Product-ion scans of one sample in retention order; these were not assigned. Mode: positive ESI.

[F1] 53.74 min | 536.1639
ProductMz & rel_int \\
299.062 & 100 \\
281.051 & 84 \\
149.045 & 56 \\
415.037 & 49 \\
344.976 & 24 \\
359.028 & 15 \\
221.084 & 14 \\
167.055 & 12 \\
223.063 & 11 \\
341.018 & 11 \\
326.966 & 7 \\
239.094 & 6 \\
147.066 & 5 \\
225.043 & 4 \\
355.069 & 3 \\
503.107 & 2 \\

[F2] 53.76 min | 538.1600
ProductMz & rel_int \\
149.045 & 100 \\
301.059 & 99 \\
283.048 & 84 \\
299.062 & 81 \\
281.051 & 74 \\
417.035 & 72 \\
300.062 & 38 \\
346.974 & 37 \\
282.052 & 31 \\
151.042 & 26 \\
361.026 & 23 \\
167.055 & 19 \\
221.084 & 15 \\
223.065 & 15 \\
344.976 & 14 \\
343.015 & 14 \\
150.044 & 12 \\
416.036 & 11 \\

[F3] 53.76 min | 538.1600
ProductMz & rel_int \\
521.100 & 100 \\
505.124 & 37 \\
282.997 & 11 \\
281.014 & 9 \\
282.008 & 5 \\
521.879 & 4 \\

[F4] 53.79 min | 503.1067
ProductMz & rel_int \\
149.045 & 100 \\
299.062 & 66 \\
281.051 & 51 \\
344.976 & 46 \\
167.055 & 19 \\
221.084 & 18 \\
415.037 & 16 \\
359.028 & 15 \\
326.966 & 15 \\
341.018 & 9 \\
239.095 & 9 \\
147.066 & 8 \\
264.268 & 8 \\
324.988 & 2 \\

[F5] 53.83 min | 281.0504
ProductMz & rel_int \\
263.241 & 100 \\
262.073 & 29 \\
245.151 & 23 \\
221.137 & 18 \\
137.092 & 14 \\
205.216 & 14 \\
223.082 & 12 \\
135.106 & 8 \\
189.187 & 7 \\
199.106 & 7 \\
83.041 & 6 \\
233.210 & 6 \\
150.101 & 6 \\
157.090 & 6 \\
266.966 & 6 \\
265.162 & 5 \\
182.086 & 4 \\
109.028 & 4 \\

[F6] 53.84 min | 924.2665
ProductMz & rel_int \\
889.192 & 100 \\
355.129 & 75 \\
429.234 & 72 \\
281.209 & 41 \\
519.337 & 38 \\
445.205 & 33 \\
478.336 & 28 \\
864.567 & 26 \\
906.464 & 24 \\
524.527 & 22 \\
909.375 & 19 \\
504.442 & 19 \\
826.644 & 19 \\
878.667 & 17 \\
574.414 & 16 \\
739.694 & 16 \\
807.627 & 14 \\
754.823 & 14 \\

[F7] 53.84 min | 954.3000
ProductMz & rel_int \\
355.197 & 100 \\
429.186 & 74 \\
890.161 & 72 \\
357.164 & 58 \\
891.433 & 58 \\
431.289 & 43 \\
504.101 & 40 \\
445.289 & 34 \\
281.091 & 30 \\
894.543 & 30 \\
653.287 & 29 \\
283.273 & 28 \\
521.339 & 28 \\
430.200 & 24 \\
371.181 & 24 \\
341.141 & 21 \\
282.206 & 21 \\
447.101 & 20 \\

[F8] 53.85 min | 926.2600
ProductMz & rel_int \\
891.174 & 100 \\
431.081 & 53 \\
908.945 & 46 \\
863.421 & 35 \\
371.186 & 33 \\
430.145 & 32 \\
866.282 & 30 \\
505.323 & 28 \\
281.149 & 26 \\
579.081 & 25 \\
355.078 & 24 \\
479.253 & 24 \\
521.261 & 22 \\
644.143 & 18 \\
269.013 & 17 \\
429.072 & 17 \\
666.521 & 16 \\
605.652 & 16 \\

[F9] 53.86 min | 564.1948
ProductMz & rel_int \\
546.594 & 100 \\
545.794 & 44 \\
445.099 & 40 \\
519.401 & 35 \\
547.494 & 24 \\
476.200 & 17 \\
518.656 & 17 \\
342.116 & 12 \\
184.070 & 12 \\
423.389 & 11 \\
313.325 & 11 \\
517.901 & 9 \\
251.252 & 9 \\
225.253 & 8 \\
489.676 & 8 \\
486.792 & 8 \\
177.188 & 8 \\
503.228 & 7 \\

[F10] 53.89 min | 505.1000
ProductMz & rel_int \\
149.045 & 100 \\
417.034 & 93 \\
283.048 & 46 \\
301.059 & 43 \\
299.062 & 41 \\
281.051 & 31 \\
346.974 & 28 \\
151.041 & 26 \\
282.052 & 20 \\
167.055 & 17 \\
343.017 & 16 \\
221.084 & 15 \\
300.062 & 15 \\
361.026 & 15 \\
150.043 & 15 \\
416.039 & 14 \\
415.037 & 11 \\
223.081 & 10 \\

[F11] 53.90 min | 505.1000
ProductMz & rel_int \\
283.045 & 100 \\
281.070 & 79 \\
417.066 & 60 \\
282.111 & 36 \\
343.106 & 21 \\
221.181 & 20 \\
222.147 & 9 \\
341.120 & 9 \\
223.055 & 9 \\
415.192 & 8 \\
416.100 & 8 \\
284.183 & 6 \\
342.124 & 4 \\
487.595 & 3 \\
301.101 & 3 \\
418.309 & 2 \\
445.411 & 2 \\
299.050 & 2 \\

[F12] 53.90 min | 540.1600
ProductMz & rel_int \\
301.059 & 100 \\
283.048 & 85 \\
149.045 & 78 \\
151.041 & 62 \\
303.056 & 42 \\
299.062 & 34 \\
285.045 & 33 \\
302.059 & 33 \\
346.974 & 31 \\
300.062 & 29 \\
284.049 & 29 \\
348.971 & 27 \\
281.051 & 23 \\
282.051 & 22 \\
419.032 & 22 \\
150.043 & 21 \\
347.974 & 20 \\
167.055 & 14 \\

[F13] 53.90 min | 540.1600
ProductMz & rel_int \\
523.125 & 100 \\
507.168 & 38 \\
283.041 & 11 \\
523.748 & 5 \\
285.037 & 5 \\
284.033 & 4 \\
281.067 & 3 \\
506.217 & 3 \\
282.034 & 3 \\

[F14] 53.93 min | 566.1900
ProductMz & rel_int \\
311.162 & 100 \\
521.377 & 37 \\
547.857 & 22 \\
548.616 & 22 \\
503.335 & 13 \\
447.091 & 12 \\
556.978 & 9 \\
520.539 & 8 \\
183.988 & 8 \\
478.017 & 8 \\
479.073 & 7 \\
549.522 & 6 \\
381.063 & 5 \\
341.940 & 5 \\
425.281 & 5 \\
505.745 & 5 \\
485.365 & 4 \\
343.158 & 4 \\

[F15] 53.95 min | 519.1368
ProductMz & rel_int \\
299.062 & 100 \\
281.051 & 84 \\
149.045 & 69 \\
344.976 & 36 \\
415.036 & 22 \\
359.028 & 15 \\
221.084 & 15 \\
167.055 & 12 \\
341.018 & 10 \\
326.965 & 10 \\
225.043 & 9 \\
223.063 & 8 \\
239.095 & 6 \\
147.066 & 5 \\

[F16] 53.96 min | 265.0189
ProductMz & rel_int \\
247.254 & 100 \\
205.209 & 20 \\
229.248 & 19 \\
149.106 & 17 \\
151.169 & 16 \\
219.221 & 14 \\
163.131 & 12 \\
191.126 & 11 \\
95.087 & 11 \\
218.164 & 11 \\
248.128 & 10 \\
207.243 & 7 \\
237.260 & 7 \\
224.141 & 6 \\
223.202 & 6 \\
111.146 & 6 \\
137.128 & 5 \\
130.999 & 5 \\

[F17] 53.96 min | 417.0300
ProductMz & rel_int \\
346.974 & 100 \\
417.034 & 66 \\
328.963 & 26 \\
344.976 & 15 \\
345.976 & 13 \\
326.963 & 5 \\
401.003 & 4 \\

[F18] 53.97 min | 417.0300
ProductMz & rel_int \\
328.915 & 100 \\
326.931 & 16 \\
327.940 & 12 \\
399.384 & 10 \\
329.953 & 9 \\
347.044 & 3 \\
401.294 & 3 \\
354.289 & 2 \\

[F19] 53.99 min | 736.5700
ProductMz & rel_int \\
184.073 & 100 \\
185.077 & 25 \\
186.077 & 11 \\
125.000 & 3 \\

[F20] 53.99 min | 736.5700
ProductMz & rel_int \\
183.988 & 100 \\
184.979 & 27 \\
185.980 & 10 \\

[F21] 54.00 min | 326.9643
ProductMz & rel_int \\
326.965 & 100 \\
98.984 & 2 \\
311.941 & 2 \\
296.914 & 1 \\

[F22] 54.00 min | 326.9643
ProductMz & rel_int \\
250.999 & 100 \\
309.328 & 16 \\
175.004 & 13 \\
126.965 & 7 \\
281.257 & 5 \\
227.154 & 5 \\
255.225 & 4 \\
308.288 & 4 \\
121.081 & 4 \\
282.203 & 4 \\
254.252 & 3 \\
99.060 & 2 \\
285.230 & 2 \\

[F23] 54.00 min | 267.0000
ProductMz & rel_int \\
184.071 & 100 \\
258.921 & 67 \\
250.978 & 32 \\
264.933 & 30 \\
218.244 & 30 \\
125.046 & 26 \\
95.086 & 25 \\

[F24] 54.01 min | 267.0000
ProductMz & rel_int \\
249.159 & 100 \\
211.148 & 49 \\
231.183 & 47 \\
169.095 & 28 \\
238.214 & 18 \\
123.143 & 15 \\
203.199 & 15 \\
135.106 & 13 \\
206.107 & 10 \\
183.213 & 8 \\
99.118 & 8 \\
125.100 & 7 \\
153.125 & 7 \\
235.268 & 7 \\
250.256 & 6 \\
139.066 & 6 \\
133.094 & 5 \\
143.081 & 5 \\

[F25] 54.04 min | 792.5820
ProductMz & rel_int \\
184.025 & 100 \\
651.611 & 24 \\
734.643 & 16 \\
732.576 & 4 \\
733.587 & 2 \\

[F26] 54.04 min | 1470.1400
ProductMz & rel_int \\
735.624 & 100 \\
734.622 & 61 \\
736.599 & 56 \\
749.654 & 15 \\
748.600 & 9 \\
750.619 & 8 \\
918.762 & 7 \\
1411.210 & 6 \\
919.667 & 5 \\
737.212 & 2 \\
917.687 & 2 \\

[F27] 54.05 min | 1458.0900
ProductMz & rel_int \\
766.682 & 100 \\
692.567 & 95 \\
723.708 & 52 \\
716.723 & 47 \\
706.819 & 37 \\
1399.254 & 31 \\
768.770 & 27 \\
949.687 & 26 \\
736.777 & 25 \\
735.714 & 23 \\
823.980 & 20 \\
742.589 & 20 \\
951.730 & 18 \\
737.421 & 18 \\
722.691 & 14 \\
724.595 & 14 \\
873.928 & 10 \\
780.720 & 7 \\

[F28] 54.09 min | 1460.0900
ProductMz & rel_int \\
692.599 & 100 \\
718.620 & 59 \\
768.719 & 57 \\
693.815 & 37 \\
726.629 & 27 \\
859.562 & 22 \\
782.733 & 21 \\
758.691 & 20 \\
742.744 & 19 \\
767.273 & 14 \\
308.140 & 13 \\
744.709 & 13 \\
1400.166 & 12 \\
1424.441 & 12 \\
706.830 & 12 \\
667.386 & 11 \\
1442.264 & 10 \\
909.693 & 10 \\

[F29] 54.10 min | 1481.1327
ProductMz & rel_int \\
748.607 & 100 \\
749.623 & 99 \\
736.663 & 86 \\
735.607 & 77 \\
747.731 & 72 \\
746.685 & 38 \\
737.619 & 37 \\
734.674 & 36 \\
750.645 & 19 \\
767.700 & 15 \\
1424.189 & 14 \\
766.702 & 10 \\
716.659 & 9 \\
751.656 & 9 \\
761.658 & 9 \\
762.726 & 7 \\
717.641 & 7 \\
931.828 & 6 \\

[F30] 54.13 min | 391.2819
ProductMz & rel_int \\
148.943 & 100 \\
279.087 & 98 \\
113.062 & 31 \\
261.029 & 24 \\
166.974 & 20 \\
293.274 & 16 \\
373.306 & 6 \\
292.260 & 4 \\
279.851 & 2 \\

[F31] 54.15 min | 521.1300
ProductMz & rel_int \\
505.095 & 100 \\
283.005 & 34 \\
280.973 & 26 \\
282.003 & 15 \\
502.601 & 13 \\
503.472 & 11 \\
264.189 & 9 \\
504.409 & 6 \\
184.004 & 3 \\
476.430 & 3 \\
506.240 & 2 \\

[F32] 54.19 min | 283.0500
ProductMz & rel_int \\
265.225 & 100 \\
267.075 & 11 \\
266.133 & 7 \\
109.129 & 4 \\
141.153 & 4 \\
248.289 & 4 \\
183.105 & 3 \\
195.135 & 3 \\
226.110 & 3 \\
151.137 & 3 \\
184.187 & 3 \\
124.872 & 3 \\
241.178 & 3 \\
223.184 & 2 \\
227.236 & 2 \\
236.191 & 2 \\
240.147 & 2 \\
153.112 & 2 \\

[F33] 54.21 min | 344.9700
ProductMz & rel_int \\
303.074 & 100 \\
327.255 & 51 \\
247.279 & 21 \\
309.292 & 19 \\
299.249 & 14 \\
300.183 & 14 \\
328.338 & 11 \\
267.138 & 11 \\
281.208 & 9 \\
285.162 & 8 \\
159.157 & 8 \\
240.212 & 7 \\
335.360 & 6 \\
298.373 & 6 \\
284.293 & 6 \\
176.128 & 6 \\
253.288 & 6 \\
263.197 & 5 \\

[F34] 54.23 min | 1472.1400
ProductMz & rel_int \\
184.073 & 100 \\
185.077 & 22 \\
186.078 & 12 \\
125.000 & 5 \\

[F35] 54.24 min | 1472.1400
ProductMz & rel_int \\
736.599 & 100 \\
737.619 & 76 \\
735.637 & 72 \\
738.595 & 27 \\
734.618 & 26 \\
750.621 & 19 \\
749.594 & 12 \\
751.698 & 11 \\
1413.188 & 8 \\
919.692 & 7 \\
920.662 & 6 \\
752.692 & 6 \\
921.786 & 3 \\
748.652 & 2 \\

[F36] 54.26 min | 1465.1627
ProductMz & rel_int \\
917.695 & 100 \\
734.634 & 72 \\
731.664 & 56 \\
748.596 & 8 \\
745.661 & 3 \\
918.759 & 3 \\
732.582 & 2 \\
837.731 & 2 \\

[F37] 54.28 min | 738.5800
ProductMz & rel_int \\
184.073 & 100 \\
186.077 & 48 \\
185.077 & 43 \\
187.081 & 12 \\
125.000 & 4 \\

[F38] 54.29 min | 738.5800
ProductMz & rel_int \\
184.012 & 100 \\
184.994 & 57 \\
186.014 & 55 \\
186.980 & 16 \\
679.466 & 7 \\
188.059 & 6 \\

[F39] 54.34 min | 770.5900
ProductMz & rel_int \\
184.012 & 100 \\
185.011 & 23 \\
185.988 & 10 \\
727.586 & 9 \\
629.592 & 3 \\
711.604 & 2 \\

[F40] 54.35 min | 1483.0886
ProductMz & rel_int \\
750.758 & 100 \\
751.757 & 87 \\
735.703 & 82 \\
734.670 & 82 \\
749.656 & 49 \\
748.745 & 27 \\
764.763 & 12 \\
765.715 & 9 \\
1426.224 & 8 \\
747.751 & 8 \\
692.069 & 7 \\
736.707 & 7 \\
918.669 & 5 \\
752.785 & 5 \\
933.826 & 5 \\
836.952 & 5 \\
935.190 & 4 \\
566.587 & 4 \\

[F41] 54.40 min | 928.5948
ProductMz & rel_int \\
910.642 & 100 \\
869.759 & 49 \\
890.866 & 30 \\
302.275 & 29 \\
892.708 & 27 \\
478.457 & 27 \\
414.266 & 24 \\
636.629 & 24 \\
667.710 & 23 \\
526.232 & 23 \\
706.681 & 22 \\
865.830 & 22 \\
278.173 & 22 \\
528.327 & 21 \\
682.927 & 20 \\
738.704 & 20 \\
851.545 & 17 \\
638.446 & 17 \\

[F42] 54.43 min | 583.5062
ProductMz & rel_int \\
279.209 & 100 \\
565.515 & 44 \\
269.167 & 22 \\
491.465 & 15 \\
509.575 & 12 \\
285.189 & 11 \\
203.200 & 9 \\
287.264 & 7 \\
267.301 & 6 \\
277.182 & 6 \\
297.339 & 5 \\
271.260 & 5 \\
425.461 & 5 \\
279.890 & 5 \\
201.094 & 4 \\
187.117 & 4 \\
175.145 & 4 \\
261.229 & 4 \\

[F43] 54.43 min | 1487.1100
ProductMz & rel_int \\
184.073 & 100 \\
1298.577 & 12 \\
1296.988 & 10 \\
185.077 & 7 \\
478.328 & 7 \\
513.976 & 6 \\
105.861 & 6 \\
1461.873 & 5 \\
857.035 & 5 \\
198.089 & 5 \\
988.477 & 5 \\
190.915 & 5 \\
280.754 & 5 \\
1453.964 & 5 \\
1336.793 & 4 \\
244.993 & 4 \\
109.014 & 4 \\
186.079 & 4 \\

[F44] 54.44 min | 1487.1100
ProductMz & rel_int \\
1120.248 & 100 \\
753.665 & 89 \\
756.695 & 75 \\
1120.914 & 61 \\
768.599 & 34 \\
752.651 & 30 \\
719.668 & 29 \\
769.677 & 26 \\
748.699 & 21 \\
694.510 & 19 \\
570.548 & 18 \\
751.579 & 18 \\
734.642 & 16 \\
735.793 & 16 \\
573.628 & 11 \\
736.598 & 11 \\
750.596 & 11 \\
992.296 & 9 \\

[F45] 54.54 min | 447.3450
ProductMz & rel_int \\
289.057 & 100 \\
141.058 & 71 \\
307.113 & 30 \\
85.089 & 17 \\
99.067 & 14 \\
431.097 & 4 \\
148.990 & 4 \\

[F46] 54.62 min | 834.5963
ProductMz & rel_int \\
184.006 & 100 \\
774.541 & 28 \\
775.562 & 13 \\
773.525 & 6 \\
649.540 & 5 \\
816.440 & 5 \\
560.238 & 4 \\
650.525 & 4 \\
506.224 & 4 \\
445.062 & 3 \\
355.104 & 3 \\
371.160 & 3 \\
429.173 & 3 \\
267.966 & 2 \\
651.624 & 2 \\
524.438 & 2 \\

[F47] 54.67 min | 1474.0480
ProductMz & rel_int \\
184.073 & 100 \\
185.076 & 25 \\
186.078 & 24 \\
1297.416 & 16 \\
125.000 & 4 \\
1295.513 & 3 \\
725.830 & 3 \\
298.255 & 3 \\
1262.971 & 3 \\
187.081 & 3 \\
1159.776 & 3 \\
1363.784 & 3 \\
720.481 & 3 \\
631.654 & 3 \\
1423.598 & 3 \\
1195.669 & 3 \\
269.332 & 3 \\
535.964 & 3 \\

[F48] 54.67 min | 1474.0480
ProductMz & rel_int \\
737.581 & 100 \\
736.662 & 77 \\
738.614 & 63 \\
739.667 & 53 \\
735.600 & 28 \\
751.681 & 20 \\
740.557 & 17 \\
752.807 & 14 \\
750.657 & 13 \\
734.683 & 9 \\
749.737 & 8 \\
921.740 & 8 \\
920.868 & 7 \\
768.725 & 6 \\
1415.212 & 5 \\
681.763 & 4 \\
1414.335 & 4 \\
753.766 & 4 \\

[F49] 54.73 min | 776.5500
ProductMz & rel_int \\
390.271 & 100 \\
388.273 & 69 \\
635.590 & 53 \\
387.314 & 39 \\
758.634 & 28 \\
389.338 & 27 \\
391.254 & 15 \\
392.302 & 7 \\
184.016 & 6 \\
386.329 & 4 \\
716.490 & 2 \\

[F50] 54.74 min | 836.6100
ProductMz & rel_int \\
183.982 & 100 \\
184.987 & 14 \\
651.581 & 11 \\
185.981 & 3 \\

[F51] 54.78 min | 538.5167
ProductMz & rel_int \\
184.073 & 100 \\
149.045 & 40 \\
301.058 & 38 \\
283.048 & 36 \\
299.061 & 32 \\
281.051 & 28 \\
417.035 & 20 \\
300.062 & 13 \\
346.973 & 13 \\
282.052 & 13 \\
264.268 & 13 \\
151.041 & 11 \\
167.056 & 9 \\
361.025 & 9 \\
221.084 & 9 \\
345.974 & 6 \\
343.014 & 6 \\
344.978 & 6 \\

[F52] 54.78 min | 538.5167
ProductMz & rel_int \\
521.171 & 100 \\
520.519 & 71 \\
505.121 & 36 \\
522.133 & 16 \\
283.019 & 13 \\
281.007 & 7 \\
184.001 & 7 \\
282.045 & 5 \\
506.184 & 4 \\
504.151 & 3 \\

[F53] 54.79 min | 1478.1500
ProductMz & rel_int \\
744.638 & 100 \\
734.613 & 62 \\
748.713 & 14 \\
758.686 & 12 \\
917.792 & 9 \\
1419.249 & 4 \\
927.674 & 3 \\
718.652 & 2 \\

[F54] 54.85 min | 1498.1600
ProductMz & rel_int \\
184.073 & 100 \\
185.077 & 21 \\
186.077 & 11 \\
125.000 & 5 \\

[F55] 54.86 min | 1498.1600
ProductMz & rel_int \\
762.674 & 100 \\
736.657 & 99 \\
763.666 & 75 \\
761.657 & 73 \\
735.650 & 64 \\
737.665 & 61 \\
764.633 & 30 \\
760.677 & 27 \\
734.654 & 26 \\
738.645 & 19 \\
750.718 & 15 \\
1130.662 & 15 \\
1439.215 & 15 \\
775.725 & 12 \\
776.672 & 10 \\
751.670 & 9 \\
777.634 & 9 \\
749.720 & 7 \\

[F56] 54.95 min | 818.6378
ProductMz & rel_int \\
760.609 & 100 \\
759.557 & 52 \\
758.634 & 48 \\
183.973 & 47 \\
677.539 & 47 \\
633.589 & 11 \\
800.665 & 5 \\
757.628 & 3 \\
562.383 & 2 \\

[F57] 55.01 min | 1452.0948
ProductMz & rel_int \\
718.568 & 100 \\
734.615 & 64 \\
748.724 & 10 \\
692.688 & 9 \\
917.648 & 8 \\
732.606 & 8 \\
735.670 & 7 \\
1393.176 & 6 \\
760.679 & 5 \\
901.775 & 5 \\
719.492 & 4 \\
716.816 & 3 \\
745.792 & 3 \\
736.565 & 2 \\

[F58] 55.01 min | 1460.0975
ProductMz & rel_int \\
885.603 & 100 \\
744.768 & 72 \\
884.463 & 40 \\
718.635 & 32 \\
1444.101 & 23 \\
1398.889 & 22 \\
1403.293 & 19 \\
1359.972 & 11 \\
716.695 & 11 \\
701.577 & 10 \\
760.629 & 8 \\
757.824 & 7 \\
1302.793 & 7 \\
918.931 & 6 \\
994.526 & 5 \\
714.709 & 5 \\
756.951 & 4 \\
758.703 & 3 \\

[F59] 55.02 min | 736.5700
ProductMz & rel_int \\
184.073 & 100 \\
185.077 & 24 \\
186.077 & 11 \\
125.000 & 3 \\

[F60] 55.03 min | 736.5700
ProductMz & rel_int \\
184.012 & 100 \\
184.980 & 29 \\
186.003 & 12 \\

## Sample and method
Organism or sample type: Mus musculus
Mass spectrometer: LTQ Orbitrap Velos
Preparation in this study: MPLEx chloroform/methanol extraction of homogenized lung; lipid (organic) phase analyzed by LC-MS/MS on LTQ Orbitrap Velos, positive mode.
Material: lung
Time: 4 days
Method: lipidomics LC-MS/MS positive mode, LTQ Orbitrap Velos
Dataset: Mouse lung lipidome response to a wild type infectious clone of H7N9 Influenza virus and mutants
